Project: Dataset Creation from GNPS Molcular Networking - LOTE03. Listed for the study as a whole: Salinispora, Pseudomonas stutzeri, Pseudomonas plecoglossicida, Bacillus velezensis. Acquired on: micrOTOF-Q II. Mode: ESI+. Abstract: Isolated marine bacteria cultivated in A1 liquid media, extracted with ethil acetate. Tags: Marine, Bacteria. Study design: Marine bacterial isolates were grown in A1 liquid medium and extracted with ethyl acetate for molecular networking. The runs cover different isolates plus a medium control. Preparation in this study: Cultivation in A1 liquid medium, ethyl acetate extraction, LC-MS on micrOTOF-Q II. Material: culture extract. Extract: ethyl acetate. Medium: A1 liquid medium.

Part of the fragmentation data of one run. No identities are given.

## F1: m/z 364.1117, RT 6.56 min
MAJOR: 110.030, 114.051, 119.033, 120.039, 129.044, 130.060, 137.041, 146.023, 169.101, 187.058, 214.055, 232.062, 273.113, 281.064, 313.063, 329.103, 330.098, 345.143, 346.116, 347.083, 348.119, 362.145

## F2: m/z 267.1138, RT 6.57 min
MAJOR: 89.028, 91.044, 92.042, 95.015, 103.050, 104.041, 105.039, 106.034, 107.079, 108.072, 112.045, 113.053, 122.030, 123.070, 124.024, 126.086, 146.093, 158.085, 248.158, 250.062, 251.142, 265.093

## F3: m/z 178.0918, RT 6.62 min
MAJOR: 103.049, 105.064, 107.052, 115.051, 116.052, 120.038, 121.061, 133.061, 161.054, 162.043
MINOR: 89.033, 91.036, 92.054, 93.036, 95.030, 101.051, 102.055, 117.048, 117.111, 119.060, 122.068, 144.042

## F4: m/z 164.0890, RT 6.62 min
MAJOR: 91.055, 92.049, 94.025, 95.033, 96.047, 103.050, 104.045, 105.077, 106.072, 108.042, 109.057, 110.057, 115.049, 117.070, 118.075, 119.064, 120.041, 121.047, 122.058, 127.029, 145.079, 146.049

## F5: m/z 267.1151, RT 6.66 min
MAJOR: 95.028, 105.071, 118.025, 123.093, 128.053, 136.062, 265.096, 265.178, 267.117
MINOR: 104.041, 106.063, 107.041, 109.064, 110.029, 130.069, 132.047, 135.085, 142.080, 150.094, 155.076, 251.096, 255.057

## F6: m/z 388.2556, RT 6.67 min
MAJOR: 327.201, 371.229
MINOR: 119.026, 121.025, 130.069, 133.091, 136.058, 265.157, 283.176, 288.130, 326.152, 344.138, 369.164, 369.251, 370.126, 372.122, 372.233, 373.103

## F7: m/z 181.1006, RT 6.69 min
MAJOR: 91.042, 104.048, 107.051, 108.055, 109.056, 115.051
MINOR: 97.062, 103.056, 105.060, 116.062, 117.062, 121.076, 122.056, 125.069, 128.051, 131.968, 133.063, 134.064, 135.072, 145.065, 164.098, 181.101

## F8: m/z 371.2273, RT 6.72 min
MAJOR: 113.021, 115.055, 120.082, 133.091, 144.081, 169.076, 170.088, 265.105, 270.067, 280.071, 295.078, 301.022, 309.120, 336.095, 352.127, 353.135, 354.096, 357.126, 369.160, 369.359
MINOR: 354.198, 368.109

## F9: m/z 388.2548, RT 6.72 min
MAJOR: 371.230, 372.229
MINOR: 105.061, 130.061, 131.072, 133.079, 146.088, 147.093, 169.081, 263.143, 283.171, 284.172, 288.137, 300.078, 314.112, 327.205, 329.136, 342.185, 369.161, 373.108, 373.244, 386.200

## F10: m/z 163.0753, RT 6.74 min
MAJOR: 91.045, 92.051, 103.055, 105.068, 107.040, 108.040
MINOR: 93.032, 94.031, 97.028, 102.050, 105.988, 106.074, 106.974, 108.896, 110.992, 115.071, 115.979, 120.052, 122.038, 126.949

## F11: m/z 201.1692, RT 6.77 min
MAJOR: 91.045, 93.061, 94.069, 95.082, 97.068, 100.067, 102.085, 103.048, 111.114, 114.078, 121.098, 139.113, 156.142
MINOR: 96.091, 101.069, 112.115, 114.967, 116.097, 123.075, 129.057, 135.020, 141.064

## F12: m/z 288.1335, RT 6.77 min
MAJOR: 103.056, 130.065
MINOR: 91.045, 99.081, 102.079, 104.065, 106.052, 113.082, 117.063, 117.964, 121.085, 131.061, 152.065, 268.097, 269.107, 270.100, 273.137, 286.127, 288.131
